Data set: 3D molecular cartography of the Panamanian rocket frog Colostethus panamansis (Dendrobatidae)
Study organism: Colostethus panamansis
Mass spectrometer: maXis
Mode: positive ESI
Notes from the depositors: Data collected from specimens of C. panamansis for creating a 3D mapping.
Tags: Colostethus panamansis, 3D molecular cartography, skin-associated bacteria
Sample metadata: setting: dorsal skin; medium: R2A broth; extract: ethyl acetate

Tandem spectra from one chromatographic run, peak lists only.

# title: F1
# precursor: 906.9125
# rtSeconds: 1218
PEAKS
(158.9905) 12 / (185.1401) 2 / (200.9864) 3 / (205.0776) 2 / (226.9843) 65 / (227.9903) 4 / (228.9924) 3 / (242.9650) 3 / (292.9981) 2 / (294.9836) 14
(336.9722) 4 / (362.9820) 75 / (363.9854) 6 / (365.0327) 3 / (420.9415) 3 / (430.9790) 100 / (431.1025) 3 / (431.9835) 6 / (432.9809) 6 / (472.9752) 3
(498.9767) 61 / (499.9906) 9 / (500.9892) 5 / (513.2902) 3 / (566.9750) 34 / (567.9796) 6 / (633.1080) 2 / (634.9740) 29 / (635.0462) 2 / (635.9722) 3
(636.9603) 4 / (702.9650) 18 / (703.9875) 4 / (704.9628) 2 / (770.9777) 7 / (838.9660) 4

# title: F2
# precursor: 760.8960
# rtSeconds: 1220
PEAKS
(133.0100) 6 / (156.9693) 3 / (158.9883) 18 / (200.9834) 3 / (216.1330) 3 / (216.9200) 3 / (216.9569) 30 / (218.9536) 9 / (226.9850) 100 / (227.9891) 3
(258.9555) 3 / (266.1721) 3 / (268.9917) 3 / (277.2110) 3 / (284.9516) 4 / (286.9591) 3 / (294.9881) 5 / (336.9812) 4 / (352.9532) 24 / (354.9454) 4
(362.9804) 12 / (363.9896) 3 / (377.3152) 4 / (381.3579) 3 / (387.0699) 3 / (409.2105) 6 / (420.9511) 11 / (421.0085) 3 / (430.9848) 6 / (488.9525) 4
(498.9882) 4 / (506.9431) 3 / (616.9326) 3 / (669.2242) 3 / (676.8705) 3 / (691.6121) 6

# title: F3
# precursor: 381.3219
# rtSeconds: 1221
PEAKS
(103.1345) 12 / (112.0906) 14 / (150.1109) 7 / (157.1577) 12 / (167.1221) 6 / (168.0490) 8 / (176.1043) 9 / (178.1089) 10 / (180.1278) 24 / (182.1462) 7
(184.1333) 6 / (193.1355) 7 / (206.1492) 31 / (207.8506) 8 / (208.1467) 7 / (215.0221) 7 / (225.1915) 23 / (234.1505) 56 / (235.1531) 7 / (236.1642) 30
(237.1559) 10 / (263.2170) 10 / (264.2129) 9 / (265.1934) 8 / (279.2107) 38 / (290.8503) 7 / (291.2122) 100 / (292.2126) 20 / (293.2324) 8 / (315.1407) 7
(322.2347) 8 / (322.2645) 9 / (336.2788) 91 / (337.2830) 25 / (338.2655) 7 / (363.3557) 10

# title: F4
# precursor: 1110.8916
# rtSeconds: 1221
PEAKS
(103.0258) 4 / (106.9658) 4 / (158.9876) 14 / (198.9845) 4 / (207.9900) 5 / (209.0777) 4 / (226.9870) 74 / (231.1265) 4 / (242.9648) 12 / (244.9621) 5
(294.9827) 5 / (336.9776) 5 / (362.9836) 40 / (363.9795) 7 / (378.9622) 6 / (420.9435) 9 / (430.9792) 100 / (431.9805) 9 / (434.0573) 4 / (498.9770) 37
(499.9798) 6 / (566.9761) 45 / (568.0221) 4 / (624.9368) 4 / (629.0442) 4 / (634.1527) 4 / (634.9750) 28 / (702.9702) 20 / (704.9808) 4 / (770.9606) 21
(771.9706) 4 / (831.6252) 4 / (838.9550) 8 / (840.9246) 5 / (906.9475) 10 / (966.6201) 4

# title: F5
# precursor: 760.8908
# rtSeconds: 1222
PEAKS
(123.1357) 4 / (131.0999) 4 / (158.9884) 39 / (168.0119) 4 / (186.0192) 7 / (200.9876) 4 / (216.9556) 34 / (218.9521) 14 / (226.9871) 100 / (251.0799) 4
(283.0143) 8 / (284.0183) 5 / (284.9533) 6 / (286.9438) 3 / (286.9829) 4 / (289.1096) 3 / (294.9850) 5 / (299.1057) 4 / (341.0948) 4 / (352.9499) 29
(353.1492) 4 / (354.9580) 17 / (355.9669) 3 / (357.1988) 4 / (362.9886) 9 / (377.3118) 4 / (420.9442) 16 / (430.9791) 8 / (431.0168) 4 / (433.0787) 4
(477.0338) 5 / (487.0777) 4 / (491.0337) 4 / (506.3618) 4 / (695.6306) 4 / (758.5984) 3

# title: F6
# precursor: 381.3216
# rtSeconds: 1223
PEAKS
(112.0919) 16 / (126.1104) 20 / (136.0944) 4 / (157.1529) 7 / (167.1212) 4 / (176.0861) 8 / (176.1228) 5 / (178.1489) 4 / (180.1301) 15 / (188.0959) 7
(189.1374) 4 / (206.1529) 5 / (209.1908) 5 / (219.1369) 5 / (225.1952) 10 / (226.1973) 4 / (234.1515) 26 / (236.1631) 20 / (244.2702) 5 / (262.9451) 5
(263.1786) 10 / (263.2136) 11 / (271.2464) 5 / (271.2637) 6 / (279.2174) 10 / (291.2151) 80 / (292.2160) 15 / (293.2326) 5 / (295.1541) 5 / (308.2292) 4
(312.2023) 4 / (318.2621) 4 / (336.2805) 100 / (337.2900) 10 / (351.2215) 5 / (379.2330) 4

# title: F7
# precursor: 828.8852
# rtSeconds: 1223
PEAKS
(157.0125) 5 / (158.9855) 19 / (216.9603) 22 / (218.9520) 24 / (226.9869) 100 / (227.0294) 4 / (227.0723) 4 / (271.0189) 10 / (285.0132) 4 / (294.9861) 6
(301.2127) 4 / (331.2891) 4 / (343.2763) 4 / (352.9536) 33 / (354.9511) 11 / (358.9806) 4 / (362.9857) 30 / (363.1748) 4 / (419.0099) 5 / (420.9518) 35
(421.9612) 4 / (422.9539) 14 / (425.0461) 4 / (425.2073) 6 / (430.9804) 10 / (431.9792) 4 / (488.9450) 8 / (490.9387) 8 / (491.0789) 4 / (556.9601) 4
(559.5926) 4 / (570.3462) 4 / (685.2922) 4 / (762.6162) 23 / (763.6246) 9 / (764.6092) 4

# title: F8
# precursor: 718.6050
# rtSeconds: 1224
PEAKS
(97.1164) 3 / (107.1038) 5 / (121.1183) 4 / (124.1425) 3 / (131.0310) 3 / (131.0528) 4 / (135.1361) 2 / (149.1573) 2 / (158.9822) 3 / (174.9614) 3
(175.0537) 3 / (177.0767) 3 / (224.9850) 3 / (226.9874) 8 / (228.0005) 3 / (239.2764) 5 / (240.2681) 4 / (242.9676) 14 / (251.0426) 3 / (251.0748) 5
(265.2914) 11 / (294.3289) 3 / (308.3381) 2 / (310.9818) 5 / (311.0571) 2 / (319.0018) 3 / (362.9919) 3 / (377.3105) 3 / (387.0544) 3 / (575.5900) 6
(577.6071) 100 / (578.6122) 43 / (579.6202) 13 / (672.5656) 3 / (716.6315) 3 / (716.7183) 3

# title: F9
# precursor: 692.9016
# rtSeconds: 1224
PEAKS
(106.9835) 5 / (130.1186) 4 / (131.0383) 5 / (158.9892) 33 / (178.1223) 4 / (200.9896) 6 / (203.0415) 4 / (216.9594) 56 / (218.9539) 13 / (226.9880) 100
(227.9911) 4 / (228.9892) 4 / (239.2728) 12 / (242.9650) 4 / (260.9901) 4 / (273.0141) 4 / (278.2169) 5 / (282.3121) 4 / (283.0225) 7 / (284.9542) 6
(285.1202) 6 / (298.0784) 4 / (352.9492) 11 / (354.9525) 12 / (403.3263) 6 / (420.9456) 7 / (420.9971) 4 / (488.9522) 4 / (547.5587) 5 / (549.5734) 14
(550.5640) 5 / (551.5864) 32 / (552.6045) 18 / (553.6012) 4 / (577.1737) 4 / (607.8671) 4

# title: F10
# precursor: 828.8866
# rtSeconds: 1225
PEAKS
(142.9612) 7 / (158.9855) 21 / (200.9817) 7 / (214.1616) 10 / (216.9593) 45 / (218.9542) 18 / (226.9863) 100 / (246.1444) 9 / (257.0277) 8 / (278.9312) 7
(283.0245) 9 / (287.0436) 7 / (294.9872) 10 / (309.0506) 7 / (336.9870) 8 / (352.9537) 27 / (354.9429) 9 / (362.9821) 18 / (363.9966) 10 / (367.0560) 6
(370.2636) 7 / (419.3074) 8 / (420.9540) 60 / (430.9781) 12 / (488.9329) 9 / (498.9878) 7 / (514.3226) 7 / (545.0600) 7 / (608.9233) 8 / (624.9407) 10
(694.1797) 6 / (762.6344) 23 / (763.6124) 14 / (764.6482) 8 / (820.9267) 8 / (825.6969) 7

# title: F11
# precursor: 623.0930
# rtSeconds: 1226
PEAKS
(158.9905) 9 / (168.0235) 4 / (216.9598) 23 / (226.9870) 26 / (245.9789) 4 / (248.9644) 4 / (267.9745) 6 / (287.9970) 10 / (289.9792) 4 / (291.9931) 4
(310.0674) 5 / (330.0092) 4 / (334.0024) 4 / (352.0181) 8 / (354.0108) 4 / (374.0271) 5 / (394.0358) 19 / (414.0415) 17 / (416.0367) 24 / (431.3416) 4
(434.0527) 5 / (456.0591) 16 / (458.0477) 7 / (476.0730) 20 / (477.0800) 4 / (478.0641) 27 / (540.0903) 100 / (541.0971) 14 / (558.1052) 28

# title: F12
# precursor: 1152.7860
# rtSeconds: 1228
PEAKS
(140.0911) 100 / (156.0636) 59 / (200.9894) 99 / (219.0677) 49 / (226.9909) 56 / (233.1374) 33 / (242.9676) 34 / (269.0016) 36 / (269.0391) 40 / (283.0403) 33
(299.1296) 34 / (326.0874) 36 / (328.9420) 39 / (345.0871) 43 / (381.2710) 32 / (432.0942) 52 / (467.2024) 42 / (493.0339) 42 / (511.2593) 50 / (523.0270) 35
(616.4723) 35 / (618.4481) 60 / (619.4947) 33 / (634.9771) 41 / (637.4788) 36 / (732.0900) 46 / (746.0945) 36 / (781.4523) 35 / (810.8795) 37 / (825.1350) 34
(879.3022) 58 / (951.2302) 43 / (991.0497) 51 / (1006.2729) 40 / (1044.1232) 36 / (1064.3435) 35

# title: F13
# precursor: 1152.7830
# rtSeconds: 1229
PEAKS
(105.0079) 75 / (116.1010) 71 / (136.0788) 65 / (140.0930) 89 / (148.9930) 47 / (227.2141) 47 / (232.9279) 100 / (242.9686) 76 / (355.0280) 57 / (378.8062) 70
(425.2687) 47 / (471.1673) 50 / (487.1818) 47 / (487.2786) 54 / (490.1542) 52 / (496.3920) 57 / (547.2341) 54 / (549.5898) 51 / (621.0754) 58 / (635.0239) 52
(738.1893) 61 / (762.9283) 47 / (763.6329) 65 / (765.6163) 76 / (836.5551) 49 / (851.5426) 56 / (882.1506) 51 / (907.7730) 57 / (920.4208) 48 / (990.3042) 54
(1004.3788) 47 / (1017.7915) 50 / (1043.7996) 51 / (1051.4026) 49 / (1126.2612) 47 / (1148.8906) 49

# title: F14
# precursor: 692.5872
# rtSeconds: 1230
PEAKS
(95.0991) 21 / (97.1158) 5 / (115.0985) 5 / (117.0149) 5 / (123.1345) 9 / (133.1212) 5 / (140.0883) 7 / (146.0607) 6 / (150.0392) 5 / (159.9942) 5
(205.0787) 5 / (218.1540) 5 / (226.9886) 7 / (229.0564) 5 / (239.2767) 12 / (280.1703) 5 / (280.3160) 7 / (282.3199) 12 / (283.3244) 8 / (311.0607) 5
(311.3100) 8 / (313.3254) 10 / (314.3442) 5 / (321.9591) 7 / (352.9522) 5 / (356.2202) 5 / (440.1107) 5 / (531.3948) 5 / (549.5726) 38 / (550.5740) 11
(551.5941) 100 / (552.5883) 46 / (553.5846) 6 / (553.6150) 7 / (567.3064) 5 / (650.8091) 7

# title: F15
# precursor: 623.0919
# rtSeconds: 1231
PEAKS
(205.0093) 5 / (289.9924) 8 / (292.9756) 4 / (311.9983) 5 / (330.0127) 5 / (332.0047) 10 / (352.0183) 8 / (353.0085) 6 / (354.0097) 6 / (394.0348) 23
(414.0442) 14 / (415.0269) 4 / (416.0405) 15 / (417.0361) 5 / (456.0633) 18 / (476.0708) 23 / (478.0680) 37 / (479.0725) 5 / (540.0931) 100 / (541.0999) 14
(558.1028) 30

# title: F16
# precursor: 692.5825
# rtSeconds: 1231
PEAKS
(97.1228) 7 / (109.1154) 7 / (137.0444) 6 / (141.1423) 6 / (153.0837) 6 / (218.1182) 6 / (231.1229) 6 / (237.2551) 8 / (239.2668) 8 / (249.1657) 5
(282.3245) 7 / (283.3439) 5 / (290.1443) 8 / (296.0869) 5 / (302.1537) 6 / (313.3240) 20 / (332.2495) 6 / (343.1346) 6 / (346.0113) 6 / (371.3098) 6
(383.3143) 6 / (387.1147) 6 / (409.2299) 7 / (436.3465) 6 / (437.1437) 5 / (442.0701) 6 / (460.2146) 6 / (487.1256) 6 / (548.5596) 8 / (549.5665) 36
(550.5853) 21 / (551.5905) 100 / (552.5959) 33 / (553.5892) 11 / (616.2756) 6 / (629.5120) 7

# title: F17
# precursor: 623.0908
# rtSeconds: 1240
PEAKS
(267.9665) 3 / (269.9619) 5 / (287.9746) 4 / (289.9723) 8 / (290.9552) 5 / (291.9663) 4 / (311.9776) 4 / (329.9876) 5 / (331.9837) 11 / (333.9837) 4
(351.9933) 10 / (353.9908) 6 / (373.9991) 7 / (392.0125) 6 / (394.0084) 23 / (396.0087) 4 / (414.0145) 17 / (416.0114) 17 / (456.0310) 22 / (458.0263) 5
(476.0381) 25 / (478.0343) 40 / (540.0574) 91 / (541.0604) 8 / (558.0691) 31 / (559.0690) 4 / (623.0898) 100
